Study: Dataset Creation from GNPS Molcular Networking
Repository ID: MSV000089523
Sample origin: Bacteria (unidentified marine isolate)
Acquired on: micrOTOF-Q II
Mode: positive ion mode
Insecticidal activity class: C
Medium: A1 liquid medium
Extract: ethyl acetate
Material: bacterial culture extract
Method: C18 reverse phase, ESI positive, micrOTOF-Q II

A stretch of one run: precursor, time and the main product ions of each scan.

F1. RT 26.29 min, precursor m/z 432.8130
95.0816=336 / 105.0705=805 / 107.0362=363 / 112.0889=761 / 119.0835=460 / 130.1557=425 / 133.0856=434 / 141.1114=894 / 268.0382=327 / 291.1835=389 / 306.0685=310 / 307.1023=381 / 331.2129=363 / 335.2709=336 / 347.1924=327 / 369.1510=398 / 383.0851=354 / 393.3294=319 / 397.4416=381 / 416.2257=416 / 430.3758=345 / 431.1273=1000

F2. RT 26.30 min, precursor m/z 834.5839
103.0394=197 / 105.0405=35 / 122.0629=33 / 177.1656=38 / 273.2368=43 / 284.1174=34 / 315.1512=34 / 344.0901=38 / 353.2289=33 / 423.1570=34 / 429.9013=42 / 457.1828=33 / 495.3654=39 / 538.3096=33 / 540.5245=35 / 560.3876=34 / 650.3536=33 / 705.7662=37 / 790.4781=42 / 817.5679=43 / 818.5625=40 / 834.5799=1000

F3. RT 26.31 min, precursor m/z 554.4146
109.0990=130 / 130.0806=125 / 255.1359=188 / 270.0307=173 / 272.1625=120 / 273.1434=266 / 315.1512=173 / 343.1289=282 / 409.3390=266 / 410.3354=511 / 411.3237=179 / 427.3477=183 / 490.3562=128 / 519.3820=285 / 520.3671=133 / 526.4266=380 / 527.4390=224 / 536.4007=1000 / 537.4044=386 / 551.3509=191 / 552.3765=229 / 552.5589=146

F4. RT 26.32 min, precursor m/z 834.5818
103.0391=192 / 104.0350=65 / 111.1117=39 / 133.0851=83 / 270.0370=45 / 283.2636=38 / 294.6849=47 / 301.2766=36 / 309.2063=37 / 367.1802=42 / 402.4342=42 / 423.3079=67 / 433.2736=56 / 437.2268=36 / 499.2479=36 / 520.1637=42 / 528.5003=36 / 699.4637=36 / 736.4772=40 / 817.5760=86 / 818.5562=214 / 834.5756=1000

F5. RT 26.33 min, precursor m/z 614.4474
103.0358=247 / 105.0699=192 / 133.0817=58 / 315.1537=70 / 371.2295=44 / 383.2259=62 / 385.1992=77 / 411.2207=48 / 429.2321=1000 / 430.2335=256 / 597.4386=40 / 612.5170=79 / 614.4484=653

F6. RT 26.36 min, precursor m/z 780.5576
98.0235=386 / 149.0858=412 / 261.2155=561 / 280.1758=412 / 292.9662=386 / 293.2189=386 / 295.0984=404 / 297.2718=404 / 299.7301=912 / 307.2475=395 / 349.2523=526 / 371.2186=456 / 387.1786=439 / 391.2290=386 / 415.2631=421 / 423.2904=447 / 426.1819=404 / 469.1646=737 / 518.8041=412 / 763.5146=1000 / 764.5314=702 / 765.5225=412

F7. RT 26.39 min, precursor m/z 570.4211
103.0372=288 / 105.0693=172 / 147.1037=41 / 283.1745=50 / 301.1364=50 / 339.1973=109 / 367.1895=117 / 385.2044=1000 / 386.2077=217 / 387.2006=65 / 408.3126=64 / 553.4264=80 / 570.4201=286

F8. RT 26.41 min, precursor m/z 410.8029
100.0783=626 / 121.1022=542 / 134.0938=410 / 145.1007=385 / 146.0289=398 / 271.1447=964 / 286.0961=494 / 291.2337=1000 / 311.2588=301 / 312.2410=349 / 313.1721=398 / 329.1512=337 / 333.1802=458 / 348.8108=639 / 359.1835=470 / 371.1071=494 / 371.2216=542 / 373.2203=398 / 376.2507=482 / 393.3981=795 / 395.2493=398 / 397.2931=494

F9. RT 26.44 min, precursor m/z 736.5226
105.0599=32 / 121.0632=31 / 261.2131=34 / 279.1563=34 / 305.2371=33 / 349.2621=41 / 410.3406=28 / 423.2833=34 / 424.3028=34 / 455.3280=41 / 457.2960=26 / 525.3747=28 / 540.2985=29 / 579.3092=27 / 631.4406=26 / 701.4693=43 / 719.4907=236 / 720.4984=129 / 721.4832=39 / 733.5636=45 / 734.5732=25 / 736.5161=1000

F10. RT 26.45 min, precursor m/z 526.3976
103.0376=427 / 130.0361=98 / 131.0700=80 / 133.0791=93 / 295.1783=129 / 323.1584=48 / 327.1950=69 / 341.1780=1000 / 342.1780=162 / 357.1458=44 / 509.3967=99 / 524.3583=59 / 524.5301=70

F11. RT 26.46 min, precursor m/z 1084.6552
105.0690=665 / 106.0712=114 / 117.0838=46 / 121.0892=34 / 131.0815=58 / 133.0880=57 / 267.1196=30 / 329.1936=187 / 330.1968=122 / 353.1960=65 / 371.2054=36 / 373.2197=50 / 452.8636=30 / 475.2929=45 / 501.3832=42 / 591.2710=43 / 595.3310=55 / 666.1409=34 / 794.2817=32 / 1067.5938=34 / 1068.6517=48 / 1084.6511=1000

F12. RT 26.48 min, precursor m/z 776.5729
133.0848=24 / 283.1736=10 / 301.2803=14 / 345.2988=10 / 353.2109=10 / 591.3683=12 / 592.3684=12 / 759.5450=208 / 760.5482=114 / 761.5474=43 / 776.5699=1000

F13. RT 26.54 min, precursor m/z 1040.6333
103.0491=45 / 105.0660=714 / 106.0738=79 / 133.0923=47 / 269.1498=34 / 329.1880=169 / 373.2067=46 / 585.1926=35 / 729.4695=62 / 730.4452=56 / 793.4012=32 / 1025.5986=36 / 1040.6240=1000

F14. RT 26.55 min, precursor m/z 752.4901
89.0529=27 / 148.0938=25 / 287.0527=27 / 289.2131=28 / 307.2644=29 / 325.2437=30 / 325.3480=25 / 349.1894=37 / 399.1780=29 / 401.7573=28 / 423.3193=47 / 424.3015=31 / 437.2794=29 / 693.4766=428 / 694.4782=159 / 695.4642=63 / 727.3536=32 / 748.3914=27 / 749.5385=67 / 750.5330=62 / 750.7349=43 / 752.4853=1000

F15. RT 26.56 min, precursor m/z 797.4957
117.0847=380 / 292.7182=438 / 321.2312=339 / 323.2679=372 / 343.1366=446 / 343.2445=330 / 345.1874=330 / 348.7657=438 / 369.1781=339 / 423.3019=330 / 436.2888=330 / 465.2496=330 / 473.3497=322 / 497.0829=322 / 501.2810=595 / 502.4199=330 / 544.4564=347 / 551.3606=1000 / 590.3947=405 / 627.3279=322 / 709.3104=438 / 710.0240=363

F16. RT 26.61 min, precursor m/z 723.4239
152.8220=14 / 270.0285=14 / 284.2699=20 / 347.1719=31 / 365.2064=13 / 366.2563=13 / 406.7723=12 / 423.3114=53 / 424.3093=26 / 425.2136=34 / 429.2373=12 / 588.4825=15 / 617.4344=15 / 649.4582=15 / 658.8969=13 / 663.4844=30 / 688.4651=13 / 705.4892=14 / 720.4871=73 / 721.2369=12 / 721.4693=97 / 723.4311=1000

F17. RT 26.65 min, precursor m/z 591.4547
91.0527=8 / 95.0804=20 / 105.0656=18 / 107.0788=13 / 109.1009=17 / 121.0947=25 / 133.0956=18 / 147.0947=38 / 270.0362=11 / 291.2266=8 / 307.2994=8 / 311.2505=9 / 315.1879=11 / 326.1367=8 / 346.2478=8 / 455.2559=8 / 539.3577=17 / 573.3898=26 / 574.3927=19 / 589.1447=8 / 589.3969=32 / 591.4464=1000

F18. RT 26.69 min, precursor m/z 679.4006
105.0616=13 / 130.0371=21 / 255.1798=8 / 268.1012=8 / 287.1933=9 / 292.2173=9 / 296.2133=8 / 338.0998=12 / 351.2755=8 / 362.2549=9 / 366.2596=12 / 403.2612=10 / 469.1339=8 / 537.4635=17 / 542.1524=9 / 602.3851=11 / 634.4042=9 / 641.3632=9 / 662.4201=12 / 676.4131=11 / 677.4450=52 / 679.3997=1000

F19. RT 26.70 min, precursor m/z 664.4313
335.1573=23 / 605.4185=552 / 606.4214=200 / 607.4232=43 / 661.4738=58 / 662.4575=61 / 664.4303=1000

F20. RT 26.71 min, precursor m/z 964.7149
117.0945=170 / 147.0922=142 / 272.0276=152 / 291.2044=142 / 292.2432=135 / 299.1760=160 / 310.0700=138 / 405.3024=145 / 408.3001=142 / 423.3100=209 / 457.2868=138 / 493.3197=192 / 499.3651=145 / 523.2390=138 / 525.4013=160 / 551.3519=138 / 624.5615=138 / 693.4471=163 / 693.6167=170 / 838.5146=138 / 948.7012=209 / 964.7195=1000

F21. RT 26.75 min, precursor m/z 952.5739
105.0659=1000 / 117.0952=247 / 121.0577=263 / 131.0847=414 / 250.1203=232 / 270.0375=227 / 292.0537=293 / 296.1714=222 / 329.1917=657 / 330.1958=258 / 371.1997=212 / 443.2729=258 / 520.1809=480 / 547.4108=222 / 603.1755=222 / 641.3627=616 / 642.4109=288 / 717.8672=227 / 832.4917=399 / 936.5198=414 / 937.5861=237 / 938.5656=242

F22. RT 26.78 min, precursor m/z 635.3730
93.0657=9 / 103.0351=6 / 133.0835=12 / 135.0912=7 / 264.0023=6 / 266.1333=7 / 300.1259=6 / 301.1427=7 / 323.9726=7 / 338.2779=9 / 339.1980=9 / 355.2120=7 / 357.1616=9 / 388.1028=6 / 467.3127=11 / 575.4066=11 / 618.3983=9 / 619.4149=8 / 632.4376=7 / 633.2104=7 / 633.4114=49 / 635.3759=1000

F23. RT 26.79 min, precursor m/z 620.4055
301.1311=17 / 321.2436=18 / 561.4003=395 / 562.3966=145 / 563.3837=25 / 618.4552=38 / 618.8995=23 / 620.4053=1000

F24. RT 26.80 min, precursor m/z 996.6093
105.0685=969 / 106.0706=128 / 117.0836=68 / 132.0856=65 / 133.0818=82 / 251.1601=67 / 265.0698=59 / 287.0290=74 / 287.1873=76 / 291.2040=61 / 301.1494=60 / 328.1901=65 / 329.1817=127 / 330.1989=76 / 373.2204=113 / 427.0581=68 / 448.3413=63 / 477.2776=102 / 979.5577=75 / 980.5754=102 / 981.6121=61 / 996.6058=1000

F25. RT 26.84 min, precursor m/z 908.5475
105.0668=1000 / 121.0662=303 / 225.1308=376 / 295.2215=219 / 297.3001=225 / 301.1963=292 / 315.1935=219 / 316.1157=219 / 317.1346=230 / 320.1323=219 / 366.3525=214 / 425.2074=242 / 462.3106=275 / 466.2855=242 / 509.4440=303 / 597.3795=219 / 598.3532=287 / 599.4513=225 / 684.3732=225 / 789.4716=337 / 892.5370=343 / 894.2631=230

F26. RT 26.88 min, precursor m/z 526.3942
103.0383=1000 / 111.1180=45 / 130.0418=57 / 133.0842=57 / 279.1486=44 / 295.1744=313 / 297.1547=89 / 301.2737=336 / 302.2765=63 / 313.1784=47 / 327.2030=125 / 341.1784=418 / 509.3739=638 / 510.3726=173 / 524.5695=51 / 526.3936=257

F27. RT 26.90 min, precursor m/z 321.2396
105.0591=204 / 107.0760=190 / 108.0412=27 / 116.9687=217 / 117.0676=91 / 121.1126=41 / 122.1016=172 / 274.1628=77 / 285.1791=86 / 287.2546=217 / 304.9117=63 / 305.2370=118 / 318.1688=136 / 319.1051=163 / 319.2383=86 / 321.2426=1000

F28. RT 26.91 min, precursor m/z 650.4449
109.0992=37 / 130.0524=47 / 270.0261=64 / 305.2400=59 / 307.2598=86 / 309.1963=46 / 337.1788=39 / 338.0976=72 / 352.2552=37 / 357.1403=59 / 396.3224=92 / 491.2739=51 / 493.7020=37 / 590.4072=49 / 631.4236=160 / 632.4443=61 / 633.4226=36 / 646.4858=41 / 647.3300=72 / 647.5068=121 / 648.4514=340 / 650.4487=1000

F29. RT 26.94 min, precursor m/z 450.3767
95.0784=101 / 108.0859=103 / 133.0896=171 / 145.1238=1000 / 232.2872=127 / 245.2207=97 / 263.2476=86 / 274.1010=87 / 281.2320=135 / 287.1141=113 / 290.1453=86 / 313.1508=95 / 351.0608=111 / 361.3029=81 / 369.1326=95 / 372.2339=95 / 387.2614=99 / 405.1288=91 / 414.3080=105 / 433.3392=223 / 435.3132=87 / 448.3781=83

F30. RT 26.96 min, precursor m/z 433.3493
93.0629=150 / 97.1030=219 / 109.0911=155 / 123.0795=185 / 146.0632=219 / 283.2107=223 / 286.2727=172 / 289.0868=219 / 347.1769=142 / 357.1109=180 / 372.1935=185 / 376.2918=167 / 377.2939=219 / 378.3076=155 / 388.2817=142 / 399.2819=155 / 414.3168=1000 / 415.3197=288 / 417.2708=270 / 419.3714=245 / 431.2645=215 / 431.3442=348

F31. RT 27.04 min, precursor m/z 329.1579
91.0543=387 / 99.9788=57 / 107.0807=340 / 109.0924=189 / 111.0235=481 / 270.0389=434 / 283.2510=302 / 291.2328=293 / 292.8416=160 / 293.1061=66 / 293.2516=377 / 310.3081=330 / 325.8222=170 / 327.2254=1000

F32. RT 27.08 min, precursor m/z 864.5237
89.0537=153 / 105.0683=1000 / 106.0726=179 / 119.0813=182 / 121.0671=144 / 323.2614=134 / 329.1897=198 / 333.2353=141 / 355.2101=163 / 365.2924=172 / 373.1262=137 / 401.3037=169 / 426.2041=131 / 617.3933=166 / 640.3698=208 / 641.3807=172 / 743.7683=144 / 744.4372=335 / 745.4901=166 / 796.5922=134 / 848.5056=626 / 849.5035=303

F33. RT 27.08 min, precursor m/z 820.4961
105.0728=586 / 106.0768=249 / 283.1876=145 / 313.0428=113 / 343.3419=115 / 344.3151=132 / 391.9110=147 / 418.1386=145 / 419.3130=195 / 421.2912=290 / 423.3040=1000 / 425.2176=180 / 477.2628=141 / 519.2021=121 / 596.3309=147 / 611.3333=139 / 699.4230=201 / 700.4109=359 / 803.4662=459 / 804.4604=175 / 805.4688=281 / 820.5026=493

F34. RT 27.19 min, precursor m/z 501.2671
107.0765=24 / 117.0951=18 / 158.9826=22 / 283.1908=21 / 291.2480=22 / 347.1599=22 / 358.1512=17 / 364.7016=33 / 375.3327=24 / 395.3542=17 / 399.3167=32 / 417.3292=20 / 445.3380=32 / 447.3242=28 / 459.2410=21 / 482.4123=18 / 483.2541=27 / 484.3093=17 / 485.3660=19 / 498.4869=26 / 499.4467=30 / 501.2711=1000

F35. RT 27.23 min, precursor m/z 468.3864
113.0602=60 / 117.0869=54 / 133.0960=79 / 257.2499=90 / 283.1742=497 / 284.1744=165 / 301.2742=51 / 363.3134=54 / 430.2842=48 / 451.3676=1000 / 452.3688=294 / 453.3642=128

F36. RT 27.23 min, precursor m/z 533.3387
105.0665=24 / 109.1017=36 / 130.0377=21 / 136.0549=29 / 269.2550=23 / 293.0705=20 / 321.2566=33 / 351.2547=20 / 357.1409=102 / 359.1780=37 / 367.2760=20 / 386.2637=21 / 415.2493=40 / 418.2243=24 / 439.0315=29 / 479.7454=30 / 487.3952=21 / 514.4144=21 / 516.3847=26 / 518.2711=24 / 531.3806=89 / 533.3443=1000

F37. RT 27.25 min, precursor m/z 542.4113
105.0692=233 / 110.0536=214 / 117.0962=228 / 154.0858=243 / 273.1574=315 / 291.2274=159 / 292.0481=646 / 297.1884=159 / 301.1362=407 / 310.0728=177 / 327.1897=214 / 398.3279=601 / 426.1094=593 / 496.3798=175 / 501.2647=1000 / 502.3036=249 / 507.3422=190 / 524.4037=349 / 525.3959=529 / 526.4055=265 / 540.2378=220 / 540.4468=405

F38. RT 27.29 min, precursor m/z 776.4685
105.0673=1000 / 106.0666=72 / 133.0840=94 / 300.7086=66 / 329.1785=69 / 335.2438=167 / 353.2221=69 / 373.2297=66 / 417.2674=91 / 477.2773=112 / 491.2838=69 / 501.2809=93 / 551.3143=207 / 552.3279=152 / 553.3193=73 / 567.3251=74 / 655.3776=685 / 656.3965=316 / 759.4583=363 / 760.4466=385 / 761.5193=72 / 776.4746=897

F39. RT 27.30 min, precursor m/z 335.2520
98.0249=88 / 101.0005=52 / 115.0447=86 / 119.0710=94 / 130.0422=168 / 259.2420=74 / 267.1908=96 / 276.1638=56 / 288.0923=60 / 295.1552=56 / 301.0348=46 / 317.1697=62 / 319.0736=34 / 319.2852=32 / 333.0597=68 / 333.2192=96 / 335.2485=1000

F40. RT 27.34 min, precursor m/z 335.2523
95.0845=111 / 100.9981=134 / 105.0595=119 / 106.1023=94 / 107.0890=192 / 232.9884=48 / 289.2358=53 / 301.2472=144 / 310.0413=25 / 310.1233=33 / 317.2673=99 / 318.0533=35 / 318.3020=20 / 318.8664=53 / 323.9833=46 / 333.2206=160 / 333.7077=43 / 335.2534=1000

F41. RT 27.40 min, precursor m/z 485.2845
87.8685=226 / 93.0695=289 / 105.0676=377 / 110.0568=283 / 133.0912=1000 / 257.0983=352 / 283.1676=767 / 313.1464=233 / 347.2109=314 / 357.1177=371 / 358.1560=283 / 394.4314=390 / 402.4522=308 / 448.2261=233 / 451.3183=308 / 453.3268=277 / 465.3697=686 / 466.3647=541 / 468.3472=271 / 482.5316=415 / 483.2994=465 / 483.5357=610

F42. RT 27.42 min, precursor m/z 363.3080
89.0463=248 / 96.0414=365 / 109.0932=372 / 113.1298=409 / 119.0733=409 / 120.0476=387 / 122.0568=416 / 130.0338=328 / 133.0854=1000 / 134.0894=467 / 267.1964=299 / 281.2234=248 / 284.1594=394 / 319.2817=299 / 322.2098=190 / 326.2843=248 / 330.1337=212 / 330.2332=285 / 345.1622=321 / 352.7662=146 / 361.1782=365 / 361.2713=212

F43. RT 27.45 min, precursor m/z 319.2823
57.9267=964 / 97.0954=839 / 112.0836=857 / 115.0921=536 / 116.0749=768 / 133.1017=357 / 138.1053=643 / 282.3174=696 / 285.0988=571 / 285.2389=786 / 288.1899=625 / 292.1416=500 / 297.0246=375 / 300.7192=268 / 301.1933=500 / 302.1850=696 / 302.3463=250 / 317.1276=1000

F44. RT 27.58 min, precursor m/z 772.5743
101.0700=53 / 102.0996=55 / 115.0820=59 / 279.0229=57 / 283.2628=75 / 284.2688=59 / 296.1533=51 / 298.2285=54 / 305.1461=54 / 324.7106=65 / 331.2508=61 / 371.2477=67 / 417.7239=62 / 417.8659=65 / 461.3195=55 / 500.4305=54 / 517.2720=59 / 529.4296=55 / 660.5345=66 / 661.5533=63 / 756.5381=77 / 772.5771=1000

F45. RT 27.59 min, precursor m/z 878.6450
115.0629=340 / 294.2198=447 / 309.3605=320 / 341.2559=359 / 347.2711=350 / 357.1341=437 / 358.1454=1000 / 359.1527=311 / 411.2195=320 / 428.8276=437 / 474.2849=476 / 484.3359=330 / 495.2820=398 / 551.2138=398 / 567.2003=456 / 605.1880=680 / 626.4134=369 / 651.3848=515 / 679.4145=398 / 708.4144=340 / 781.5027=359 / 863.3976=369

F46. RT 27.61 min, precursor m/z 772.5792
113.0541=41 / 115.0708=68 / 143.1199=35 / 292.1115=37 / 293.7310=37 / 328.7955=36 / 330.7439=33 / 353.2108=41 / 359.7585=37 / 367.1100=34 / 380.2836=37 / 393.2132=34 / 407.1556=37 / 440.0340=39 / 482.3728=33 / 517.1309=33 / 577.4310=40 / 660.5286=53 / 755.5383=35 / 756.5551=82 / 763.6744=37 / 772.5755=1000

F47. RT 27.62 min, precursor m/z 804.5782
101.0693=55 / 103.0430=76 / 109.1175=57 / 121.0659=52 / 154.0495=50 / 304.1658=90 / 316.2040=53 / 357.1525=118 / 377.1771=47 / 382.3156=65 / 411.2444=59 / 449.3526=58 / 501.2795=47 / 531.3343=48 / 537.3696=50 / 559.4185=76 / 561.4388=67 / 588.3339=53 / 605.3323=348 / 606.3344=97 / 788.5818=147 / 804.5797=1000

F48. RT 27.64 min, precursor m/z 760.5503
103.0378=122 / 109.0647=17 / 133.0854=32 / 184.1079=15 / 199.0029=15 / 316.0974=18 / 358.1528=16 / 365.2281=15 / 367.1917=15 / 398.1577=19 / 411.1434=15 / 424.2994=29 / 486.8777=17 / 511.3853=22 / 517.3166=24 / 561.3092=263 / 562.3197=77 / 743.5333=45 / 744.5438=31 / 758.4120=21 / 758.5548=25 / 760.5404=1000

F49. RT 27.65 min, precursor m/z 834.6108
93.0636=90 / 147.0929=133 / 357.2035=115 / 367.2674=90 / 375.1439=102 / 389.0806=93 / 399.2516=104 / 404.1920=144 / 414.3029=88 / 415.2543=203 / 416.1953=95 / 435.1800=214 / 441.2991=120 / 485.2784=90 / 525.2325=142 / 587.3195=90 / 636.3844=555 / 636.5767=160 / 672.3467=90 / 729.4675=106 / 831.4395=113 / 834.6224=1000

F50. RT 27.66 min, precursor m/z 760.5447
103.0369=212 / 133.0821=64 / 279.1590=16 / 309.1952=20 / 397.2348=21 / 561.3090=387 / 562.3093=90 / 598.5436=17 / 743.5280=20 / 758.5895=17 / 760.5402=1000

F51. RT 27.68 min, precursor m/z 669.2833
103.0363=83 / 307.1356=70 / 308.1698=51 / 309.2784=60 / 320.1205=79 / 321.2235=43 / 335.1418=792 / 335.2935=48 / 336.1398=218 / 350.1202=47 / 357.1439=1000 / 358.1454=310 / 359.1479=116 / 365.1364=91 / 366.1527=72 / 367.1925=47 / 423.3062=85 / 473.2513=476 / 474.3170=53 / 572.4282=64 / 667.4318=141

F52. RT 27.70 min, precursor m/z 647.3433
130.0370=110 / 335.1635=1000 / 336.1632=103 / 337.1573=58 / 353.1817=71 / 377.2019=44 / 645.3996=80

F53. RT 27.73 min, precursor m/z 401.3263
91.0500=51 / 93.0682=77 / 95.0774=84 / 107.0793=54 / 109.0890=42 / 113.0967=95 / 114.1010=46 / 121.0974=79 / 123.1109=57 / 125.0938=57 / 135.1128=65 / 277.2166=743 / 278.2165=223 / 283.2557=41 / 295.2227=1000 / 296.2297=223 / 347.2950=63 / 365.3071=501 / 366.3055=168 / 399.3111=124

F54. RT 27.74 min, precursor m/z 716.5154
103.0393=146 / 133.0789=32 / 323.1667=22 / 353.2018=19 / 357.1515=30 / 517.2814=390 / 518.2884=99 / 519.2965=16 / 621.4243=19 / 699.4851=17 / 713.4603=19 / 714.5583=18 / 716.5135=1000

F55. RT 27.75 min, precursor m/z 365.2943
101.0545=353 / 108.0744=445 / 109.1120=302 / 121.0580=336 / 123.1122=378 / 126.0521=403 / 133.0887=353 / 137.0966=370 / 145.0713=286 / 270.0709=386 / 277.2043=1000 / 278.2168=319 / 295.2169=588 / 295.3033=302 / 307.3017=328 / 323.1400=353 / 325.2170=336 / 329.2420=697 / 330.1147=294 / 348.1304=344 / 352.1073=328 / 363.2249=361

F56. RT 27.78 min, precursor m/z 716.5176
103.0361=222 / 133.0817=45 / 316.1101=25 / 517.2823=462 / 518.2873=123 / 699.5140=21 / 714.5261=19 / 716.5175=1000

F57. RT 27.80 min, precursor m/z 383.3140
91.0499=352 / 95.0854=164 / 99.0906=195 / 105.0648=195 / 119.0905=289 / 121.0882=215 / 251.0429=180 / 259.2010=199 / 272.2388=152 / 277.2142=1000 / 291.2212=234 / 293.1372=207 / 295.1015=160 / 295.2273=414 / 299.2376=176 / 309.1408=160 / 312.2935=160 / 349.3059=223 / 353.2272=199 / 364.3004=168 / 365.2934=602 / 367.2260=160

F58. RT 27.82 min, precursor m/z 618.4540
119.0782=74 / 121.0716=150 / 130.0446=167 / 291.2281=629 / 292.2352=221 / 313.1954=198 / 317.2523=91 / 321.2212=84 / 335.2541=214 / 381.2230=107 / 399.2343=249 / 400.2332=142 / 475.2854=104 / 523.4181=286 / 525.3853=418 / 526.3626=130 / 540.4448=259 / 541.4379=77 / 601.4185=687 / 602.4243=195 / 603.4072=95 / 618.4465=1000

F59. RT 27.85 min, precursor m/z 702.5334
133.0856=56 / 270.0309=95 / 283.2632=180 / 335.1655=104 / 340.3568=38 / 352.2281=60 / 353.2166=43 / 357.1393=45 / 373.1198=420 / 374.1138=66 / 425.2136=41 / 426.2810=38 / 485.5602=46 / 503.3069=553 / 504.3102=98 / 505.3209=41 / 592.2698=43 / 685.5139=203 / 689.4794=40 / 699.4332=68 / 700.4574=122 / 702.5345=1000

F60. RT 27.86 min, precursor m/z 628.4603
103.0384=149 / 133.0827=54 / 357.1495=66 / 383.2202=54 / 411.3618=58 / 412.3528=48 / 429.2329=1000 / 430.2423=93 / 609.4508=46 / 611.4325=41 / 626.5247=55 / 628.4646=560
